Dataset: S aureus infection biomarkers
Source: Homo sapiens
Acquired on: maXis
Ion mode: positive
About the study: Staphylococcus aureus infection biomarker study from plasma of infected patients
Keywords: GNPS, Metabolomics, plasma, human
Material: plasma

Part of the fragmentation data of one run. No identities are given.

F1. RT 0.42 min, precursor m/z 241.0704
| Product m/z | Relative intensity |
| :--- | :--- |
| 84.081 | 98 |
| 100.022 | 229 |
| 112.020 | 146 |
| 125.004 | 837 |
| 126.012 | 1000 |
| 127.019 | 201 |
| 128.026 | 100 |
| 140.998 | 112 |
| 144.022 | 138 |
| 156.020 | 120 |
| 166.032 | 95 |
| 182.025 | 148 |
| 183.035 | 163 |
| 210.020 | 100 |

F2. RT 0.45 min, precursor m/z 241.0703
| Product m/z | Relative intensity |
| :--- | :--- |
| 84.080 | 115 |
| 100.021 | 156 |
| 112.021 | 118 |
| 125.004 | 833 |
| 126.012 | 1000 |
| 127.018 | 125 |
| 141.000 | 125 |
| 144.023 | 127 |
| 156.017 | 164 |
| 166.029 | 94 |
| 182.026 | 108 |
| 183.032 | 136 |
| 210.022 | 96 |
| 211.030 | 94 |

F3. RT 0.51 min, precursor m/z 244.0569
| Product m/z | Relative intensity |
| :--- | :--- |
| 84.084 | 45 |
| 97.991 | 31 |
| 99.000 | 138 |
| 100.023 | 46 |
| 120.082 | 147 |
| 125.004 | 634 |
| 126.012 | 1000 |
| 127.011 | 92 |
| 128.006 | 125 |
| 138.012 | 31 |
| 140.998 | 118 |
| 144.024 | 276 |
| 145.027 | 32 |
| 183.035 | 87 |

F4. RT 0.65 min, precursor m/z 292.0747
| Product m/z | Relative intensity |
| :--- | :--- |
| 110.072 | 1000 |
| 111.066 | 134 |
| 112.022 | 244 |
| 124.023 | 115 |
| 124.089 | 105 |
| 125.004 | 679 |
| 126.013 | 491 |
| 133.076 | 127 |
| 139.028 | 135 |
| 156.075 | 141 |
| 167.067 | 112 |
| 182.027 | 144 |
| 194.073 | 203 |
| 241.038 | 119 |

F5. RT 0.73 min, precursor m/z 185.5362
| Product m/z | Relative intensity |
| :--- | :--- |
| 99.000 | 98 |
| 100.011 | 79 |
| 112.023 | 96 |
| 125.004 | 311 |
| 126.012 | 1000 |
| 126.039 | 98 |
| 126.091 | 99 |
| 127.013 | 146 |
| 128.008 | 55 |
| 139.031 | 85 |
| 140.016 | 87 |
| 140.041 | 174 |
| 144.026 | 51 |
| 167.029 | 56 |

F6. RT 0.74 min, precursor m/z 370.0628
| Product m/z | Relative intensity |
| :--- | :--- |
| 125.004 | 364 |
| 126.012 | 1000 |
| 126.037 | 427 |
| 127.015 | 56 |
| 127.042 | 44 |
| 128.007 | 65 |
| 140.998 | 143 |
| 144.022 | 438 |
| 156.023 | 324 |
| 167.027 | 68 |
| 169.043 | 72 |
| 182.026 | 51 |
| 201.044 | 487 |
| 202.048 | 57 |

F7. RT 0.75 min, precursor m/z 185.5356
| Product m/z | Relative intensity |
| :--- | :--- |
| 83.990 | 50 |
| 85.013 | 69 |
| 100.010 | 116 |
| 112.022 | 152 |
| 125.004 | 342 |
| 126.012 | 1000 |
| 126.036 | 83 |
| 126.089 | 70 |
| 127.010 | 89 |
| 140.017 | 144 |
| 140.041 | 132 |
| 141.000 | 71 |
| 144.023 | 58 |
| 167.028 | 109 |

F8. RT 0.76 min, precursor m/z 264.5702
| Product m/z | Relative intensity |
| :--- | :--- |
| 108.070 | 97 |
| 112.020 | 156 |
| 125.005 | 521 |
| 126.012 | 1000 |
| 127.015 | 92 |
| 128.008 | 86 |
| 139.033 | 120 |
| 140.017 | 157 |
| 140.039 | 204 |
| 141.049 | 69 |
| 152.017 | 115 |
| 156.022 | 82 |
| 167.028 | 305 |
| 183.034 | 128 |

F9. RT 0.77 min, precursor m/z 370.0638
| Product m/z | Relative intensity |
| :--- | :--- |
| 98.999 | 40 |
| 116.028 | 35 |
| 125.004 | 306 |
| 126.012 | 1000 |
| 126.037 | 418 |
| 127.011 | 48 |
| 127.039 | 34 |
| 128.006 | 34 |
| 140.999 | 121 |
| 144.023 | 346 |
| 156.022 | 309 |
| 167.030 | 79 |
| 169.042 | 76 |
| 201.043 | 404 |

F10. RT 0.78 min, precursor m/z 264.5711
| Product m/z | Relative intensity |
| :--- | :--- |
| 107.062 | 104 |
| 112.021 | 134 |
| 125.005 | 591 |
| 126.012 | 1000 |
| 127.012 | 102 |
| 139.034 | 138 |
| 140.016 | 178 |
| 140.040 | 256 |
| 141.000 | 119 |
| 152.017 | 140 |
| 156.012 | 145 |
| 167.029 | 355 |
| 182.025 | 140 |
| 183.034 | 188 |

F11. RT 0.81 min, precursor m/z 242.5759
| Product m/z | Relative intensity |
| :--- | :--- |
| 125.004 | 492 |
| 126.012 | 1000 |
| 127.021 | 94 |
| 128.998 | 72 |
| 138.016 | 104 |
| 140.999 | 120 |
| 144.022 | 74 |
| 149.011 | 76 |
| 152.019 | 99 |
| 156.017 | 252 |
| 182.030 | 276 |
| 183.028 | 187 |
| 211.021 | 102 |
| 224.994 | 111 |

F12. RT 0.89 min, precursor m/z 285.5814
| Product m/z | Relative intensity |
| :--- | :--- |
| 84.081 | 193 |
| 112.024 | 137 |
| 113.029 | 141 |
| 121.040 | 153 |
| 125.005 | 1000 |
| 126.012 | 728 |
| 130.085 | 176 |
| 141.002 | 177 |
| 144.021 | 163 |
| 149.035 | 210 |
| 165.100 | 204 |
| 167.031 | 129 |
| 209.091 | 144 |
| 253.061 | 148 |

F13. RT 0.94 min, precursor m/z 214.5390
| Product m/z | Relative intensity |
| :--- | :--- |
| 99.001 | 73 |
| 110.007 | 195 |
| 112.040 | 140 |
| 125.004 | 684 |
| 126.012 | 1000 |
| 127.016 | 75 |
| 128.010 | 47 |
| 139.010 | 52 |
| 140.998 | 76 |
| 144.023 | 56 |
| 157.020 | 81 |
| 182.025 | 216 |
| 183.030 | 69 |
| 209.011 | 69 |

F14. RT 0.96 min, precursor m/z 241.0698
| Product m/z | Relative intensity |
| :--- | :--- |
| 84.079 | 144 |
| 112.021 | 214 |
| 125.003 | 292 |
| 126.011 | 1000 |
| 127.017 | 139 |
| 133.007 | 91 |
| 141.000 | 89 |
| 144.022 | 124 |
| 156.014 | 96 |
| 166.029 | 77 |
| 182.027 | 102 |
| 209.012 | 81 |
| 210.021 | 195 |
| 211.030 | 85 |

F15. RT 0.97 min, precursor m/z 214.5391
| Product m/z | Relative intensity |
| :--- | :--- |
| 98.999 | 75 |
| 110.006 | 196 |
| 112.040 | 156 |
| 125.004 | 757 |
| 126.012 | 1000 |
| 127.015 | 78 |
| 128.008 | 70 |
| 140.999 | 111 |
| 144.025 | 101 |
| 153.023 | 69 |
| 157.019 | 103 |
| 177.029 | 76 |
| 182.026 | 315 |
| 209.016 | 66 |

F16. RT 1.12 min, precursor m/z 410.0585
| Product m/z | Relative intensity |
| :--- | :--- |
| 113.029 | 102 |
| 125.004 | 194 |
| 126.012 | 346 |
| 144.021 | 143 |
| 152.020 | 97 |
| 195.033 | 116 |
| 230.050 | 1000 |
| 231.049 | 153 |
| 248.060 | 337 |
| 249.018 | 142 |
| 276.044 | 107 |
| 280.031 | 267 |
| 335.051 | 143 |
| 410.054 | 94 |

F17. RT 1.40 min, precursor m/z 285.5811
| Product m/z | Relative intensity |
| :--- | :--- |
| 99.001 | 150 |
| 100.026 | 160 |
| 107.063 | 157 |
| 112.021 | 291 |
| 113.028 | 284 |
| 125.005 | 1000 |
| 126.011 | 777 |
| 130.099 | 185 |
| 141.000 | 229 |
| 156.020 | 155 |
| 175.118 | 249 |
| 182.026 | 428 |
| 183.033 | 209 |
| 201.097 | 824 |

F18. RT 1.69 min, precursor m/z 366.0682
| Product m/z | Relative intensity |
| :--- | :--- |
| 138.013 | 65 |
| 176.027 | 67 |
| 201.027 | 75 |
| 203.036 | 86 |
| 204.030 | 67 |
| 207.052 | 78 |
| 230.050 | 1000 |
| 231.056 | 128 |
| 234.007 | 62 |
| 251.079 | 68 |
| 288.057 | 81 |
| 292.037 | 73 |
| 335.048 | 77 |
| 366.064 | 194 |

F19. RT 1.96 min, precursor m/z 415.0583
| Product m/z | Relative intensity |
| :--- | :--- |
| 85.012 | 157 |
| 113.030 | 272 |
| 125.004 | 624 |
| 126.012 | 1000 |
| 135.054 | 136 |
| 138.011 | 161 |
| 141.050 | 191 |
| 144.022 | 267 |
| 152.015 | 179 |
| 156.024 | 280 |
| 181.019 | 174 |
| 182.028 | 227 |
| 183.035 | 143 |
| 201.040 | 202 |

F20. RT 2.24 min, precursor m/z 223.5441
| Product m/z | Relative intensity |
| :--- | :--- |
| 85.947 | 64 |
| 110.007 | 76 |
| 112.034 | 65 |
| 121.042 | 77 |
| 125.004 | 482 |
| 126.012 | 1000 |
| 127.001 | 214 |
| 127.023 | 83 |
| 127.999 | 65 |
| 141.001 | 104 |
| 144.024 | 94 |
| 156.021 | 177 |
| 182.024 | 76 |
| 218.013 | 187 |

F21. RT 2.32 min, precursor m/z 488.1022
| Product m/z | Relative intensity |
| :--- | :--- |
| 111.020 | 155 |
| 126.013 | 108 |
| 186.092 | 331 |
| 193.018 | 209 |
| 200.107 | 340 |
| 218.012 | 106 |
| 228.100 | 186 |
| 229.107 | 89 |
| 253.037 | 378 |
| 268.049 | 97 |
| 310.154 | 1000 |
| 311.156 | 234 |
| 404.131 | 74 |
| 486.188 | 340 |

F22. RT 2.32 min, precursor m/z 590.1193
| Product m/z | Relative intensity |
| :--- | :--- |
| 152.019 | 86 |
| 153.066 | 91 |
| 167.029 | 290 |
| 184.042 | 126 |
| 199.055 | 212 |
| 201.041 | 147 |
| 227.047 | 1000 |
| 228.060 | 133 |
| 229.047 | 101 |
| 240.030 | 120 |
| 352.053 | 90 |
| 384.077 | 339 |
| 426.087 | 154 |
| 546.120 | 91 |

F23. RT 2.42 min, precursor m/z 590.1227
| Product m/z | Relative intensity |
| :--- | :--- |
| 113.029 | 111 |
| 126.012 | 84 |
| 152.016 | 118 |
| 156.024 | 128 |
| 167.028 | 359 |
| 167.083 | 74 |
| 184.040 | 152 |
| 195.022 | 207 |
| 199.054 | 436 |
| 201.045 | 273 |
| 227.049 | 1000 |
| 384.077 | 470 |
| 385.078 | 75 |
| 426.087 | 102 |

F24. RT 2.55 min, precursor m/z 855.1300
| Product m/z | Relative intensity |
| :--- | :--- |
| 126.012 | 113 |
| 167.027 | 195 |
| 184.043 | 187 |
| 195.022 | 97 |
| 199.054 | 307 |
| 201.044 | 346 |
| 227.048 | 1000 |
| 228.051 | 104 |
| 350.090 | 83 |
| 352.052 | 180 |
| 384.079 | 985 |
| 385.081 | 167 |
| 386.076 | 86 |
| 428.069 | 312 |

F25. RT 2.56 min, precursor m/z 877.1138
| Product m/z | Relative intensity |
| :--- | :--- |
| 201.045 | 28 |
| 207.032 | 41 |
| 227.048 | 48 |
| 250.037 | 39 |
| 263.020 | 97 |
| 282.028 | 77 |
| 351.020 | 67 |
| 384.078 | 52 |
| 406.061 | 1000 |
| 407.062 | 155 |
| 408.057 | 69 |
| 450.051 | 262 |
| 451.051 | 43 |
| 452.050 | 28 |

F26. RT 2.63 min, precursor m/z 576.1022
| Product m/z | Relative intensity |
| :--- | :--- |
| 125.004 | 51 |
| 125.965 | 240 |
| 156.024 | 89 |
| 185.022 | 70 |
| 209.012 | 58 |
| 221.000 | 103 |
| 239.013 | 1000 |
| 240.015 | 147 |
| 241.011 | 64 |
| 241.038 | 55 |
| 269.036 | 48 |
| 327.058 | 48 |
| 365.023 | 150 |
| 396.036 | 88 |

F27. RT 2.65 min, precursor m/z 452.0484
| Product m/z | Relative intensity |
| :--- | :--- |
| 154.999 | 138 |
| 230.994 | 162 |
| 237.028 | 275 |
| 259.008 | 237 |
| 263.020 | 335 |
| 299.056 | 298 |
| 307.050 | 685 |
| 333.007 | 899 |
| 334.010 | 147 |
| 335.005 | 211 |
| 351.017 | 1000 |
| 352.019 | 147 |
| 353.023 | 160 |
| 406.060 | 708 |

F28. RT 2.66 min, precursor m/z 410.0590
| Product m/z | Relative intensity |
| :--- | :--- |
| 138.056 | 54 |
| 152.018 | 42 |
| 164.014 | 67 |
| 195.035 | 66 |
| 217.039 | 55 |
| 230.049 | 1000 |
| 231.055 | 90 |
| 248.060 | 251 |
| 249.015 | 235 |
| 280.034 | 188 |
| 288.054 | 92 |
| 335.050 | 66 |
| 391.190 | 76 |
| 410.059 | 92 |

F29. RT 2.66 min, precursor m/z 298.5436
| Product m/z | Relative intensity |
| :--- | :--- |
| 111.020 | 148 |
| 125.005 | 791 |
| 126.013 | 1000 |
| 127.019 | 116 |
| 138.015 | 167 |
| 141.001 | 172 |
| 144.025 | 199 |
| 165.024 | 315 |
| 182.025 | 281 |
| 183.034 | 258 |
| 184.027 | 152 |
| 193.017 | 517 |
| 218.014 | 296 |
| 227.007 | 196 |

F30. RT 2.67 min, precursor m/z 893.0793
| Product m/z | Relative intensity |
| :--- | :--- |
| 399.043 | 171 |
| 406.060 | 404 |
| 408.010 | 183 |
| 422.031 | 293 |
| 440.039 | 662 |
| 441.041 | 173 |
| 447.067 | 198 |
| 450.056 | 286 |
| 452.000 | 173 |
| 466.015 | 976 |
| 467.020 | 256 |
| 484.027 | 1000 |
| 485.032 | 171 |
| 849.092 | 180 |
